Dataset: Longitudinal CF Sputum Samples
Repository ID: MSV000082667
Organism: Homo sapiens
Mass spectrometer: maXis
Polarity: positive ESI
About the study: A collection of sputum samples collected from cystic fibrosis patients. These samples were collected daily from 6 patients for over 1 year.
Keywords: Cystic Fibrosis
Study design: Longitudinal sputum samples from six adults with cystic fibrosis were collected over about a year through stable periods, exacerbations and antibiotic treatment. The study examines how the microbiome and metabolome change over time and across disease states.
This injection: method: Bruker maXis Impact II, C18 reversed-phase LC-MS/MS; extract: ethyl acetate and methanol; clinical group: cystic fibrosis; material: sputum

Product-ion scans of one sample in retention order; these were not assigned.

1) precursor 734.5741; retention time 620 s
mz,intensity
184.071,100
339.287,67
340.291,34
591.532,12
341.283,11
590.559,9
266.257,7
307.302,7
185.072,6
275.276,6

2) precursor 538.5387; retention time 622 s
mz,intensity
282.278,100
299.302,18
283.277,15
497.274,14
281.295,10
140.106,9
378.319,8
441.213,7
235.129,7
172.076,6

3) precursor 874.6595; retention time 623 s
mz,intensity
184.073,100
872.645,20
874.662,17
815.605,13
689.588,7
691.601,6
813.603,6
816.597,6
667.590,5
225.149,5

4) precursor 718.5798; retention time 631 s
mz,intensity
184.071,100
538.518,56
556.531,45
339.289,32
300.290,29
282.277,19
539.519,18
339.333,13
264.269,13
318.292,12

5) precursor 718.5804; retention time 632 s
mz,intensity
184.072,100
538.518,48
556.526,27
282.277,24
539.520,22
300.288,19
318.296,15
264.264,11
520.504,9
339.286,8

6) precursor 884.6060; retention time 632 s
mz,intensity
884.604,100
184.071,23
283.015,5
603.522,5
305.983,4
880.719,4
882.698,4
882.757,4
345.238,3
625.321,3

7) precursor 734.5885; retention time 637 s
mz,intensity
184.075,100
339.289,38
340.296,22
591.530,15
341.305,13
590.562,12
308.297,12
307.297,12
366.201,11
437.316,10

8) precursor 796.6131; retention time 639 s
mz,intensity
184.072,100
737.543,25
796.618,17
655.573,13
738.557,10
794.589,7
735.525,7
656.579,5

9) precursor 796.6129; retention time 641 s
mz,intensity
184.072,100
737.541,36
796.618,25
655.561,21
613.553,13
738.561,12
146.982,12
656.562,8
591.578,8
341.306,7

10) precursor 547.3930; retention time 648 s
mz,intensity
354.317,100
355.320,25
296.335,24
174.091,21
206.063,20
116.051,11
356.316,9
530.373,8
163.107,8
545.448,7

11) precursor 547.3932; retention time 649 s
mz,intensity
354.319,100
355.320,38
547.394,29
296.331,28
120.078,25
444.386,17
297.331,12
174.090,10
166.089,10
445.390,9

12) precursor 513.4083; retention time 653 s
mz,intensity
354.317,100
296.330,22
513.405,20
410.405,20
172.079,15
140.107,14
355.324,14
337.287,12
295.319,11
294.318,9

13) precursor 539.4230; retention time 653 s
mz,intensity
380.336,100
282.278,70
539.427,46
322.347,31
436.412,18
363.311,12
434.383,11
323.352,11
283.283,10
97.011,8

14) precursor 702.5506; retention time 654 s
mz,intensity
184.072,100
339.290,44
264.269,26
340.293,9
364.261,8
185.076,8
561.525,4
279.268,4

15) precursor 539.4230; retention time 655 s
mz,intensity
380.336,100
539.430,50
282.280,34
381.335,22
172.077,19
436.416,16
322.346,14
281.296,12
390.409,11
283.288,11

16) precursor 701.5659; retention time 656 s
mz,intensity
184.072,100
264.268,96
339.288,23
265.271,19
282.278,14
520.509,12
252.267,12
185.075,7
266.276,6
340.292,6

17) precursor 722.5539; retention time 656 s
mz,intensity
722.554,100
184.073,8
681.490,7
164.009,6
664.468,5
540.477,5
279.270,3
541.475,3
561.523,3
146.979,3

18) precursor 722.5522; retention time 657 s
mz,intensity
722.553,100
184.073,6
540.464,3
681.481,3
664.470,2
164.006,2
541.480,2
665.480,2
583.509,1
417.233,1

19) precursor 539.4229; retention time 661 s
mz,intensity
380.334,100
539.422,45
322.346,20
381.337,15
436.415,15
363.305,12
172.078,11
493.417,10
140.105,9
97.011,8

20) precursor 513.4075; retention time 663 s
mz,intensity
354.318,100
355.323,41
513.409,40
296.332,33
172.078,20
337.290,13
364.395,12
410.401,11
140.106,11
311.277,10

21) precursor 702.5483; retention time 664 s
mz,intensity
184.072,100
339.288,33
264.269,17
340.292,7
364.260,5
185.076,5

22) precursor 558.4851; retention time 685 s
mz,intensity
558.486,100
125.093,4
322.331,3
267.161,3
522.468,3
139.071,3
219.173,3
119.035,3
195.094,3
210.081,2

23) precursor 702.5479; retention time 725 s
mz,intensity
184.073,100
339.290,57
340.291,13
364.262,10
266.284,8
185.072,8
563.538,7
355.073,7
265.256,6
561.526,6

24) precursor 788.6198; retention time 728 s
mz,intensity
184.072,100
788.611,20
185.076,19
605.562,14
606.556,11
167.976,7
603.527,7
399.224,7
86.100,7
124.994,7

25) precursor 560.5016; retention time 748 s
mz,intensity
560.502,100
135.113,10
311.139,8
98.070,8
251.123,7
100.073,6
101.068,6
513.351,6
313.163,6
295.152,6

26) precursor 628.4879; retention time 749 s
mz,intensity
560.500,100
561.501,76
562.509,14
361.014,10
123.040,9
355.079,9
121.099,8
333.225,7
367.160,7
280.195,6

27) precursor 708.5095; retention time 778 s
mz,intensity
607.388,100
551.329,73
663.458,53
495.267,50
664.468,31
608.393,28
552.333,27
609.418,19
665.455,14
496.265,9

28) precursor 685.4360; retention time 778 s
mz,intensity
685.436,100
496.272,3
553.332,2
609.404,2
552.339,2
497.271,2
665.454,1
608.395,1
440.216,1
554.333,1

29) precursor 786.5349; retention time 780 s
mz,intensity
124.085,100
184.072,34
125.083,23
122.094,9
125.105,8
607.392,7
608.391,6
664.460,5
339.285,4
605.545,4

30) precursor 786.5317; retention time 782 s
mz,intensity
124.085,100
184.071,24
125.080,16
123.090,9
122.094,7
551.330,6
663.450,6
607.391,5
605.550,5

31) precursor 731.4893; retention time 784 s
mz,intensity
339.289,100
687.441,99
686.439,79
338.273,38
390.286,27
337.279,26
340.291,23
688.446,20
607.387,20
665.503,19

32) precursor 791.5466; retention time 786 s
mz,intensity
184.073,100
605.545,46
606.551,36
124.087,35
125.080,19
664.455,18
607.382,17
663.447,16
603.526,15
130.113,13

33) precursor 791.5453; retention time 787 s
mz,intensity
184.071,100
605.550,57
606.543,31
125.078,18
185.075,17
130.094,16
663.456,14
603.540,13
789.608,13
124.089,11

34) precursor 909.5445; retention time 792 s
mz,intensity
283.017,100
909.551,57
649.518,18
629.549,15
907.524,14
184.073,14
627.535,11
630.551,6
650.516,6
628.543,6

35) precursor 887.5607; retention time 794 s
mz,intensity
283.018,100
627.535,52
184.073,30
628.538,26
629.546,24
341.301,15
885.544,14
887.567,14
284.021,9
606.550,8

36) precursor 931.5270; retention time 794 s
mz,intensity
931.528,100
184.073,44
286.991,37
654.546,11
304.993,11
796.616,8
656.585,7
267.121,6
653.545,6
286.961,6

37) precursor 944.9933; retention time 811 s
mz,intensity
944.997,100
942.487,49
160.964,34
155.079,32
866.821,32
937.087,30
591.536,29
928.764,28
292.918,27
309.977,27

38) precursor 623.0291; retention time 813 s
mz,intensity
540.003,100
623.027,77
214.915,56
293.018,44
506.535,36
508.693,35
477.983,35
184.149,32
603.162,32
264.266,30

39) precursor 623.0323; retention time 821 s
mz,intensity
623.030,100
540.003,97
393.969,33
542.013,31
455.994,25
474.955,24
419.832,23
587.828,22
475.982,22
477.971,21
